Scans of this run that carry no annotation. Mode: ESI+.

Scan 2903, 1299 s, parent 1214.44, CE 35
760.22 , 1000
922.26 , 417
761.36 , 330
758.27 , 184
923.27 , 182
920.29 , 98
743.33 , 59
921.48 , 54
508.26 , 39
762.35 , 34
1174.63 , 28
1161.54 , 26
1175.47 , 23
924.45 , 21
1014.61 , 21
870.48 , 20
1182.70 , 20

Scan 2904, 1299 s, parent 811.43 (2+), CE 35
736.62 , 1000
680.57 , 362
679.89 , 358
737.56 , 249
1164.51 , 191
788.18 , 180
722.69 , 168
666.11 , 160
1165.53 , 138
1065.47 , 114
1221.62 , 113
793.65 , 84
727.71 , 74
1222.76 , 68
994.50 , 62
681.60 , 60
789.17 , 55
723.55 , 45

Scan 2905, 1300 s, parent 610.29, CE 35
448.27 , 1000
397.25 , 931
577.32 , 263
449.25 , 215
398.29 , 208
195.17 , 142
436.14 , 131
368.24 , 114
365.33 , 104
236.21 , 79
578.35 , 61
366.34 , 48
592.28 , 42
437.14 , 38
450.25 , 37
174.06 , 30
395.25 , 25
434.30 , 25

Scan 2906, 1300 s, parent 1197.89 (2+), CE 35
1145.85 , 1000
1159.64 , 983
1137.99 , 803
1160.46 , 765
1167.64 , 478
1168.40 , 422
1100.53 , 267
1146.65 , 242
1064.88 , 226
1056.82 , 146
1138.90 , 115
1087.21 , 87
1101.26 , 72
1169.08 , 70
919.22 , 65
1153.58 , 57
911.18 , 56
970.70 , 53

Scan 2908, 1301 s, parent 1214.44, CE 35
760.28 , 1000
922.28 , 512
761.34 , 329
923.34 , 150
758.27 , 102
852.43 , 51
920.41 , 49
508.24 , 40
762.49 , 30
743.35 , 27
663.20 , 22
1174.67 , 22

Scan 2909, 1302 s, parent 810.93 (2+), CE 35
736.64 , 1000
680.11 , 684
666.06 , 274
737.52 , 254
1164.56 , 250
788.18 , 177
722.70 , 142
793.24 , 129
1065.51 , 122
727.87 , 104
1221.63 , 98
1165.61 , 90
680.96 , 81
794.07 , 79
1222.61 , 72
1066.62 , 60
994.53 , 53
681.64 , 53

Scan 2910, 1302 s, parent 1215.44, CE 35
760.29 , 1000
922.28 , 567
761.37 , 374
923.32 , 207
762.41 , 88
924.47 , 44
852.44 , 39
1175.83 , 37
758.28 , 32
743.37 , 30
870.35 , 30
508.37 , 23
1183.04 , 20
1181.80 , 20

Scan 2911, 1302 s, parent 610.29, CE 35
448.29 , 1000
397.32 , 986
449.32 , 269
577.33 , 247
398.34 , 225
436.25 , 170
195.12 , 166
368.32 , 120
365.41 , 107
578.39 , 101
236.21 , 85
396.44 , 58
592.23 , 45
224.29 , 35
434.30 , 33
591.38 , 33
399.33 , 33
348.22 , 32

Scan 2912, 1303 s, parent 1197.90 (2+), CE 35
1160.12 , 1000
1146.04 , 580
1167.84 , 542
1137.97 , 259
1168.68 , 150
1146.89 , 98
1056.97 , 63
1079.08 , 56
1101.57 , 45
954.96 , 44
1100.71 , 41
911.23 , 39
1087.66 , 38
1138.86 , 37
1154.01 , 35
829.73 , 35
1159.10 , 34
1086.55 , 29

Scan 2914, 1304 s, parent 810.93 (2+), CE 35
680.06 , 1000
737.15 , 947
736.37 , 913
1164.59 , 321
666.08 , 313
788.19 , 263
722.62 , 255
681.01 , 203
1165.60 , 199
1065.47 , 173
1221.58 , 165
1222.58 , 118
1066.49 , 113
793.61 , 109
667.02 , 109
994.56 , 71
727.64 , 70
1166.66 , 59

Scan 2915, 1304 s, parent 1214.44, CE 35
760.29 , 1000
922.27 , 516
761.36 , 331
923.38 , 187
758.41 , 82
920.35 , 73
762.40 , 52
1115.69 , 41
1182.80 , 32
852.30 , 30
870.25 , 28
1174.79 , 27
663.23 , 27
924.51 , 26

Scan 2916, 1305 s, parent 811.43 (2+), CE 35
736.62 , 1000
680.10 , 528
737.62 , 200
1164.61 , 184
788.14 , 144
666.13 , 139
1165.61 , 122
681.10 , 113
723.11 , 106
722.35 , 96
727.65 , 82
1221.64 , 79
1065.49 , 73
793.32 , 69
667.09 , 56
789.27 , 56
1222.62 , 46
1066.45 , 39

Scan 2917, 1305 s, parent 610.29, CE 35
397.22 , 1000
448.31 , 969
577.34 , 218
398.28 , 217
449.32 , 204
195.17 , 186
365.31 , 129
436.28 , 119
236.18 , 94
368.37 , 93
578.30 , 75
434.28 , 45
592.33 , 44
366.26 , 39
450.30 , 39
224.26 , 35
399.38 , 33
174.10 , 27

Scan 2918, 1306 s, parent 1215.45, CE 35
760.34 , 1000
922.30 , 439
761.36 , 355
923.32 , 153
924.32 , 69
762.23 , 49
759.31 , 38
1183.61 , 33
1110.12 , 32
1175.16 , 31
1117.75 , 28
852.60 , 26
921.28 , 24
1014.85 , 23
539.24 , 23

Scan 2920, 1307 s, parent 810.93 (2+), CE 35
736.66 , 1000
679.98 , 427
680.58 , 278
737.60 , 211
666.16 , 205
1164.55 , 200
788.17 , 159
722.72 , 153
1165.58 , 140
1065.54 , 94
1221.62 , 77
1222.62 , 76
793.40 , 63
1066.59 , 60
994.49 , 47
727.67 , 44
1166.68 , 36
681.49 , 32

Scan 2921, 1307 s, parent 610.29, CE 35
448.29 , 1000
397.29 , 945
449.30 , 288
398.29 , 243
577.33 , 238
195.15 , 150
436.25 , 148
365.26 , 137
368.28 , 106
396.66 , 88
236.27 , 84
578.31 , 82
366.37 , 55
450.26 , 49
434.30 , 37
369.29 , 34
224.29 , 33
592.45 , 31

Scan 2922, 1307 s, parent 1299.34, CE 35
1271.16 , 1000
817.15 , 364
1109.13 , 320
1272.26 , 312
1255.14 , 204
655.28 , 168
1110.11 , 140
818.10 , 129
1256.15 , 86
1137.65 , 68
1093.11 , 60
683.14 , 59
1136.79 , 55
656.22 , 38
845.11 , 35
623.33 , 28
413.08 , 28
639.24 , 21

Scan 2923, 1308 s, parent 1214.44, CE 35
760.33 , 1000
922.25 , 450
761.42 , 247
758.47 , 232
923.47 , 197
759.60 , 140
1175.41 , 101
1183.57 , 82
1182.63 , 62
757.76 , 51
920.41 , 48
924.52 , 47
1184.86 , 43
1116.74 , 40
743.55 , 39
762.38 , 37
919.63 , 36
1101.96 , 34

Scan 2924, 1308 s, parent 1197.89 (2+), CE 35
1159.94 , 1000
1168.05 , 858
1138.04 , 674
1146.33 , 639
1145.72 , 507
1100.66 , 136
1138.81 , 96
1160.95 , 90
1064.66 , 80
1079.35 , 68
1158.78 , 54
1078.65 , 52
954.50 , 50
910.81 , 40
919.45 , 40
1101.51 , 39
1057.42 , 39
1542.38 , 30

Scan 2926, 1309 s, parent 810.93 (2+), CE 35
736.63 , 1000
680.53 , 418
679.77 , 324
737.59 , 256
666.17 , 218
1164.54 , 213
788.15 , 203
722.59 , 198
1165.60 , 114
1221.68 , 87
1065.50 , 84
727.85 , 84
793.67 , 80
994.48 , 59
681.46 , 55
723.54 , 55
1066.55 , 52
1222.64 , 48

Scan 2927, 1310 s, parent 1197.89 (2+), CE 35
1159.89 , 1000
1145.79 , 585
1146.54 , 520
1137.72 , 519
1167.69 , 510
1168.36 , 453
1138.38 , 264
1056.97 , 135
1160.75 , 115
1167.09 , 101
1065.09 , 95
1154.17 , 91
1100.76 , 80
911.40 , 76
932.96 , 50
1078.64 , 45
1079.57 , 45
1065.86 , 38

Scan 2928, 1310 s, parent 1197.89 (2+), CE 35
1145.99 , 1000
1160.02 , 876
1167.80 , 857
1137.68 , 467
1138.31 , 276
1057.03 , 153
1064.86 , 105
1086.87 , 88
1100.66 , 84
910.59 , 51
1078.56 , 48
918.82 , 46
1065.50 , 42
1153.63 , 40
1159.04 , 40
1099.98 , 35
830.05 , 33
955.21 , 32

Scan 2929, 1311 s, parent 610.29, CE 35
397.26 , 1000
448.25 , 936
398.31 , 282
577.32 , 263
449.30 , 253
195.13 , 158
365.17 , 136
368.25 , 113
436.30 , 112
236.17 , 79
578.36 , 68
366.26 , 51
395.50 , 35
437.20 , 35
399.35 , 31
450.27 , 31
434.28 , 25
196.14 , 24

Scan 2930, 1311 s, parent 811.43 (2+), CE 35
736.62 , 1000
679.86 , 354
680.59 , 273
737.60 , 181
666.13 , 178
1164.52 , 161
722.59 , 156
1165.57 , 115
787.86 , 93
788.49 , 88
1065.50 , 70
727.84 , 57
1221.55 , 55
994.50 , 54
1222.59 , 52
793.69 , 46
1066.55 , 45
792.85 , 43

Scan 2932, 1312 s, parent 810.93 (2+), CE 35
680.13 , 1000
737.06 , 972
736.40 , 916
1164.56 , 275
1165.53 , 229
666.31 , 220
722.71 , 219
1221.61 , 201
788.07 , 192
681.19 , 153
1065.44 , 133
1222.65 , 116
793.21 , 97
727.56 , 92
994.56 , 71
1066.50 , 70
995.68 , 60
789.01 , 59

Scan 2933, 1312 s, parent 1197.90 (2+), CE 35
1159.63 , 1000
1138.01 , 804
1146.46 , 742
1167.64 , 711
1145.66 , 668
1160.47 , 587
1168.36 , 384
1056.74 , 145
1086.96 , 130
1100.45 , 102
1065.60 , 68
954.56 , 61
1064.70 , 59
1079.08 , 55
829.94 , 50
1144.72 , 45
955.23 , 40
1161.51 , 40

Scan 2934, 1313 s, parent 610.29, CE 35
397.22 , 1000
448.32 , 989
449.30 , 239
398.29 , 232
577.26 , 211
195.13 , 153
365.26 , 132
436.22 , 126
368.34 , 104
236.22 , 87
578.32 , 85
366.37 , 53
399.41 , 42
437.31 , 39
591.40 , 38
450.35 , 37
592.41 , 37
369.28 , 34

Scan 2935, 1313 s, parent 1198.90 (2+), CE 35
1159.96 , 1000
1138.06 , 519
1146.49 , 473
1145.80 , 466
1167.96 , 424
1160.85 , 223
1138.98 , 181
1079.02 , 155
1057.06 , 127
1065.13 , 109
1168.75 , 99
1100.70 , 69
1147.39 , 51
1101.64 , 41
1169.38 , 41
911.04 , 40
1058.01 , 33
1066.16 , 32

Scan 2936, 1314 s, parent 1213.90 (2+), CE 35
760.34 , 1000
922.33 , 402
761.47 , 315
758.40 , 273
759.66 , 228
920.24 , 137
923.30 , 101
757.69 , 91
969.89 , 74
1187.71 , 74
921.43 , 70
762.41 , 68
1183.25 , 62
889.14 , 58
1195.40 , 58
1184.48 , 58
1169.23 , 55
742.28 , 39

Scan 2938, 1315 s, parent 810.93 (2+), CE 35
736.65 , 1000
680.08 , 625
737.63 , 225
1164.56 , 207
788.15 , 174
722.69 , 167
666.16 , 166
1165.58 , 131
680.98 , 111
1221.62 , 100
1065.50 , 94
793.66 , 75
994.52 , 61
728.12 , 60
1222.59 , 59
1066.64 , 56
667.08 , 52
792.91 , 43

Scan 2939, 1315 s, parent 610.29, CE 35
448.28 , 1000
397.22 , 999
449.29 , 239
398.30 , 233
577.34 , 229
195.18 , 143
365.27 , 142
436.24 , 140
368.24 , 93
578.30 , 87
236.34 , 77
366.31 , 53
591.64 , 47
450.26 , 41
434.35 , 36
399.36 , 35
592.46 , 33
224.17 , 33

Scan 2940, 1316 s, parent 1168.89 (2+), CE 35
1131.07 , 1000
1131.80 , 312
1049.91 , 161
1130.37 , 141
1139.14 , 131
904.08 , 104
1138.36 , 68
1050.79 , 52
1139.91 , 51
1072.15 , 48
823.17 , 40
1132.42 , 34
1058.12 , 27
810.57 , 25
1087.38 , 22

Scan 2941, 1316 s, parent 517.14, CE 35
499.24 , 1000
498.62 , 61
507.23 , 40

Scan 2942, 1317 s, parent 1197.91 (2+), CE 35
1159.90 , 1000
1167.95 , 911
1138.03 , 502
1145.81 , 487
1160.73 , 243
1138.80 , 191
1168.74 , 185
1065.14 , 149
1136.76 , 133
1156.33 , 122
1169.97 , 110
1158.57 , 100
947.91 , 89
1056.84 , 88
1100.52 , 86
1078.83 , 83
732.29 , 75
1166.11 , 73

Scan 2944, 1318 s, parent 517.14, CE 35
499.12 , 1000

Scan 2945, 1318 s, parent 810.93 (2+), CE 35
737.08 , 1000
736.40 , 985
679.85 , 689
680.54 , 509
1164.53 , 375
788.24 , 296
722.66 , 240
1165.55 , 215
666.58 , 188
1221.67 , 186
793.17 , 183
665.89 , 170
727.73 , 116
794.06 , 107
1066.51 , 92
1065.52 , 92
1222.67 , 89
738.19 , 86

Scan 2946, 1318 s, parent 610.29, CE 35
448.28 , 1000
397.25 , 986
577.35 , 251
449.26 , 227
398.34 , 217
195.15 , 177
436.30 , 140
365.29 , 139
236.20 , 97
368.25 , 90
578.32 , 72
366.32 , 71
399.36 , 50
450.39 , 42
369.24 , 37
592.27 , 35
396.20 , 35
579.20 , 33

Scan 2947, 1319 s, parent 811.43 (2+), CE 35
737.09 , 1000
736.38 , 866
680.58 , 519
679.84 , 489
1164.57 , 301
722.64 , 234
666.10 , 228
788.67 , 217
1165.56 , 190
787.84 , 153
793.37 , 131
1221.63 , 124
1065.51 , 114
727.85 , 95
794.17 , 80
1222.64 , 80
681.77 , 79
994.50 , 79

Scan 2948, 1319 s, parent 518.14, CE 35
499.14 , 1000
500.10 , 149

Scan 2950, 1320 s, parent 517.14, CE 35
499.15 , 1000

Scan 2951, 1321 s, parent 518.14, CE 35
499.08 , 1000
500.22 , 95

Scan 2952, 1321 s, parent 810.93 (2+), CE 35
736.36 , 1000
737.09 , 936
679.84 , 698
680.60 , 544
1164.63 , 337
666.05 , 288
788.10 , 283
1165.57 , 225
722.45 , 210
1221.54 , 130
1065.54 , 123
723.20 , 123
793.61 , 112
994.48 , 108
1222.67 , 107
727.80 , 105
738.04 , 77
792.90 , 66

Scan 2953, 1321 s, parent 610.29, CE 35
397.31 , 1000
448.27 , 998
398.28 , 299
449.29 , 255
577.32 , 241
365.31 , 147
368.35 , 123
195.08 , 123
436.33 , 103
578.41 , 84
396.58 , 83
236.20 , 63
366.21 , 50
579.43 , 47
592.48 , 44
591.46 , 44
434.32 , 43
399.35 , 34

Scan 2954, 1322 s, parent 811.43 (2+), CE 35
736.63 , 1000
680.53 , 426
679.85 , 364
1164.62 , 193
788.10 , 180
722.66 , 175
737.62 , 169
666.09 , 160
1165.53 , 137
793.30 , 92
1221.53 , 90
1065.56 , 89
728.21 , 73
681.61 , 63
1066.55 , 59
1166.47 , 58
789.05 , 56
666.94 , 48

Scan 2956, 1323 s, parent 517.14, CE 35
499.15 , 1000

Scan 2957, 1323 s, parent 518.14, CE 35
499.15 , 1000
500.17 , 93

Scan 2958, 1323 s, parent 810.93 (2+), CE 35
736.66 , 1000
680.10 , 729
737.57 , 232
666.14 , 198
1164.55 , 193
788.15 , 179
681.06 , 137
1221.64 , 100
1165.51 , 94
1065.60 , 83
722.43 , 79
793.01 , 79
723.07 , 67
728.17 , 63
1222.68 , 48
1066.46 , 42
994.44 , 42
794.08 , 38

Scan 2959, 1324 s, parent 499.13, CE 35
319.11 , 1000
162.97 , 974
320.20 , 172
164.02 , 116
145.07 , 50
337.27 , 24

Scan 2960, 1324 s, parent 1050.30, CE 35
499.12 , 1000
517.06 , 246
1014.52 , 145
991.02 , 108
319.26 , 94
959.54 , 71
678.70 , 69
879.02 , 67
1013.44 , 56
1034.17 , 54
1018.00 , 50
915.56 , 47
1023.16 , 46
1012.45 , 45
1031.45 , 40
743.28 , 39
792.46 , 38
515.30 , 33

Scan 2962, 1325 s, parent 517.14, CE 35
499.15 , 1000

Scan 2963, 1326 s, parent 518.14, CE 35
499.15 , 1000
500.20 , 76

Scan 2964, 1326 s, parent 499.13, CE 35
319.13 , 1000
163.03 , 965
320.26 , 131
164.08 , 74
145.15 , 47
337.22 , 26

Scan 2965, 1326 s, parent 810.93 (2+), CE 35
736.62 , 1000
679.80 , 355
680.57 , 342
1164.57 , 205
737.60 , 183
788.08 , 169
722.54 , 135
666.61 , 117
665.84 , 105
1221.57 , 98
1165.54 , 95
1065.43 , 95
792.94 , 68
723.21 , 65
788.99 , 57
793.64 , 56
1222.58 , 54
994.50 , 52

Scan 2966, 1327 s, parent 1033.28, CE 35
499.12 , 1000
957.58 , 289
909.00 , 284
997.28 , 263
859.67 , 248
414.03 , 217
694.59 , 159
951.45 , 142
396.30 , 140
731.14 , 136
630.32 , 129
337.42 , 120
595.70 , 116
577.01 , 111
415.16 , 98
1015.80 , 93
923.84 , 91
506.18 , 77

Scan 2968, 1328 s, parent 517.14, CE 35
499.14 , 1000

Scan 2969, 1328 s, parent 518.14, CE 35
499.16 , 1000
500.16 , 50

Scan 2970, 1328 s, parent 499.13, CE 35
319.16 , 1000
163.10 , 929
320.23 , 154
164.18 , 64
145.04 , 49

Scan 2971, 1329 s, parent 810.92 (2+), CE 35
736.64 , 1000
680.62 , 406
679.83 , 375
666.11 , 226
737.59 , 198
788.11 , 176
1164.61 , 167
1221.66 , 118
1165.62 , 98
723.16 , 90
722.39 , 81
1065.50 , 74
793.53 , 74
1066.52 , 73
788.93 , 73
1222.71 , 60
994.47 , 57
792.77 , 48

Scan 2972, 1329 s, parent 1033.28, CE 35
499.28 , 1000
414.20 , 729
870.10 , 453
1013.63 , 445
708.54 , 388
1014.37 , 361
701.49 , 318
377.36 , 281
516.88 , 247
756.43 , 234
672.90 , 217
1015.81 , 194
1003.78 , 181
1000.38 , 177
587.92 , 172
634.00 , 169
997.10 , 167
839.44 , 159

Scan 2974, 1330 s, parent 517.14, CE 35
499.17 , 1000

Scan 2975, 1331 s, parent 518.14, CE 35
499.15 , 1000
500.23 , 152

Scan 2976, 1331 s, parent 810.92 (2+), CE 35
736.59 , 1000
680.12 , 620
737.51 , 256
666.07 , 182
722.62 , 172
1164.58 , 171
1165.52 , 119
787.90 , 99
1221.60 , 99
1065.46 , 92
681.13 , 91
788.65 , 90
793.62 , 89
727.69 , 74
994.66 , 54
1066.52 , 51
1222.64 , 47
792.84 , 40

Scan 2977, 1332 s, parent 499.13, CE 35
319.14 , 1000
163.13 , 989
320.23 , 182
164.15 , 96
145.01 , 41

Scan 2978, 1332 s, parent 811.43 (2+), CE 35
736.37 , 1000
737.12 , 922
679.84 , 540
680.57 , 475
1164.57 , 297
666.15 , 232
722.65 , 210
788.67 , 186
1165.57 , 169
738.07 , 142
793.64 , 128
787.86 , 127
1221.55 , 120
1065.60 , 103
1222.65 , 100
728.55 , 92
1166.60 , 78
994.35 , 73

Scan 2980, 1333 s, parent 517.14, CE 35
499.13 , 1000

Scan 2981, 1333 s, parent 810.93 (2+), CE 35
737.07 , 1000
736.36 , 993
680.55 , 653
679.84 , 607
1164.54 , 438
788.13 , 318
722.69 , 282
1165.54 , 207
666.56 , 196
665.86 , 192
1221.61 , 164
1065.68 , 144
727.79 , 113
792.93 , 110
1222.69 , 104
994.49 , 93
1066.65 , 83
788.92 , 75

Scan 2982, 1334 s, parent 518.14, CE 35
499.12 , 1000
500.19 , 271

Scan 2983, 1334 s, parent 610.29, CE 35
397.26 , 1000
448.22 , 999
577.31 , 266
398.33 , 250
449.25 , 237
195.14 , 159
436.18 , 119
365.24 , 109
368.24 , 90
236.19 , 81
578.37 , 80
450.24 , 48
366.27 , 36
592.36 , 33
224.20 , 32
395.22 , 30
174.23 , 29
367.56 , 29

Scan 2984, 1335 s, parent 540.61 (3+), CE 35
736.71 , 1000
491.35 , 143
737.57 , 119
509.85 , 81
680.14 , 63
525.74 , 37
681.14 , 26
728.06 , 25
582.93 , 21
626.42 , 20
482.17 , 20

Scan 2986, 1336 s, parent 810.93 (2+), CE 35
736.61 , 1000
680.15 , 597
737.59 , 219
1164.57 , 193
788.10 , 193
666.15 , 161
1065.56 , 105
681.07 , 101
1165.54 , 99
723.12 , 96
722.31 , 93
1221.66 , 90
1222.70 , 70
727.82 , 56
793.56 , 56
1066.57 , 51
994.55 , 45
1166.60 , 42

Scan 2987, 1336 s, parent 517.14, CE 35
499.14 , 1000
163.15 , 21

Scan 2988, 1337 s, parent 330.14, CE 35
312.09 , 1000

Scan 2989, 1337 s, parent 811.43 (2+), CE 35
736.67 , 1000
680.09 , 517
737.58 , 229
788.15 , 175
666.19 , 161
1164.57 , 152
722.59 , 121
1165.61 , 115
681.04 , 113
1221.61 , 89
1065.53 , 72
727.66 , 62
793.23 , 56
1222.63 , 52
794.10 , 46
1066.56 , 39
994.41 , 38
666.97 , 33

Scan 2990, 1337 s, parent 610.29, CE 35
448.27 , 1000
397.32 , 983
398.28 , 241
577.35 , 223
449.31 , 221
195.08 , 155
436.13 , 154
365.21 , 129
368.18 , 107
578.42 , 81
236.18 , 76
450.41 , 51
396.50 , 49
434.24 , 45
591.40 , 44
366.28 , 42
174.26 , 39
592.39 , 35

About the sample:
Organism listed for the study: Solanum melongena
Instrument: LTQ-FT (Thermo Fisher Scientific)
Run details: tissue: peel of fruit; organism: Solanum melongena; cultivar: Senryounigou
Study: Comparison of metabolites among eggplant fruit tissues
